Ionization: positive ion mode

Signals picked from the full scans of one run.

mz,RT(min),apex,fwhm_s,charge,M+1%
115.964,6.55,1.2e1,7,-,-
143.039,6.55,1.0e1,6,-,-
171.988,6.56,1.3e1,5,-,-
158.001,6.57,2.6e1,3,-,-
113.019,6.57,6.9e0,5,-,-
1461.675,6.59,1.1e1,5,-,-
100.510,6.60,1.3e1,5,-,-
117.969,6.61,7.1e0,5,-,-
110.020,6.62,2.4e1,11,-,-
145.930,6.62,1.3e1,6,-,-
567.276,6.63,1.1e1,4,-,-
102.019,6.65,1.9e1,5,-,-
159.964,6.66,1.8e1,3,-,-
143.952,6.66,9.1e0,4,-,-
186.954,6.67,4.4e1,9,-,-
158.004,6.69,3.6e1,6,-,-
114.975,6.70,1.1e1,3,-,-
184.990,6.70,6.1e0,3,-,-
158.000,6.71,3.2e1,7,-,-
139.992,6.71,1.2e1,10,-,-
317.239,6.72,7.1e0,2,-,-
186.955,6.73,4.8e1,11,-,-
159.964,6.73,1.6e1,9,-,-
557.123,6.73,9.1e0,4,-,-
154.989,6.75,1.7e1,3,-,-
141.960,6.76,3.9e1,5,-,-
184.983,6.77,1.4e1,2,-,-
128.954,6.80,6.0e1,53,-,-
112.958,6.80,1.6e1,7,-,-
115.968,6.80,1.5e1,5,-,-
169.978,6.82,1.9e1,8,-,-
130.009,6.86,2.1e1,17,-,-
114.975,6.87,1.1e1,3,-,-
184.971,6.89,8.1e0,5,-,-
158.003,6.90,4.1e1,11,-,-
599.144,6.91,1.1e1,5,-,-
130.971,6.92,5.6e1,5,-,-
112.017,6.92,2.9e1,5,-,-
115.971,6.92,2.0e1,5,-,-
100.514,6.92,1.6e1,16,-,-
141.960,6.93,4.5e1,5,-,-
130.013,6.93,2.1e1,6,-,-
186.952,6.94,3.4e1,3,-,-
111.524,6.94,1.3e1,5,-,-
156.961,6.94,1.2e1,7,-,-
126.967,6.95,1.1e1,4,-,-
116.981,6.96,7.3e0,2,-,-
128.954,6.97,5.9e1,32,-,-
139.987,6.97,1.6e1,7,-,-
143.971,6.97,8.6e0,6,-,-
102.021,6.98,1.9e1,9,-,-
599.262,6.99,3.9e1,4,-,-
111.986,6.99,2.5e1,9,-,-
149.022,6.99,6.1e0,8,-,-
110.521,6.99,6.1e0,3,-,-
557.120,7.00,1.7e1,3,-,-
113.018,7.00,6.1e0,5,-,-
112.960,7.03,1.6e1,12,-,-
115.971,7.03,1.5e1,6,-,-
130.010,7.04,1.6e1,7,-,-
117.969,7.04,7.6e0,5,-,-
143.042,7.05,1.1e1,13,-,-
114.972,7.05,1.1e1,7,-,-
111.528,7.05,8.1e0,6,-,-
158.004,7.08,3.7e1,7,-,-
145.927,7.08,9.1e0,5,-,-
429.974,7.08,8.7e0,3,-,-
124.967,7.08,6.9e0,4,-,-
130.006,7.09,1.8e1,4,-,-
126.960,7.09,6.8e0,8,-,-
186.956,7.10,4.1e1,8,-,-
171.991,7.11,1.7e1,4,-,-
100.511,7.11,1.5e1,10,-,-
139.991,7.12,1.8e1,4,-,-
102.018,7.13,1.7e1,3,-,-
117.963,7.13,8.7e0,4,-,-
115.971,7.14,2.0e1,6,-,-
111.519,7.14,9.1e0,10,-,-
111.989,7.15,2.6e1,6,-,-
149.135,7.15,3.5e1,4,-,-
266.053,7.16,5.4e1,4,-,-
374.271,7.16,4.9e1,4,-,-
235.162,7.17,2.9e1,5,-,-
133.102,7.17,1.5e1,5,-,-
304.157,7.18,7.1e0,3,-,-
130.011,7.19,2.0e1,9,-,-
142.969,7.21,8.1e0,5,-,-
126.966,7.23,7.1e0,7,-,-
102.017,7.24,1.8e1,4,-,-
144.980,7.24,6.1e0,5,-,-
331.066,7.25,7.4e0,6,-,-
100.510,7.26,1.6e1,5,-,-
117.942,7.26,9.3e0,6,-,-
112.519,7.26,9.1e0,4,-,-
112.960,7.28,1.7e1,11,-,-
139.995,7.28,1.2e1,6,-,-
258.881,7.31,1.1e1,3,-,-
143.043,7.31,1.1e1,10,-,-
140.996,7.33,7.1e0,7,-,-
186.955,7.34,5.3e1,13,-,-
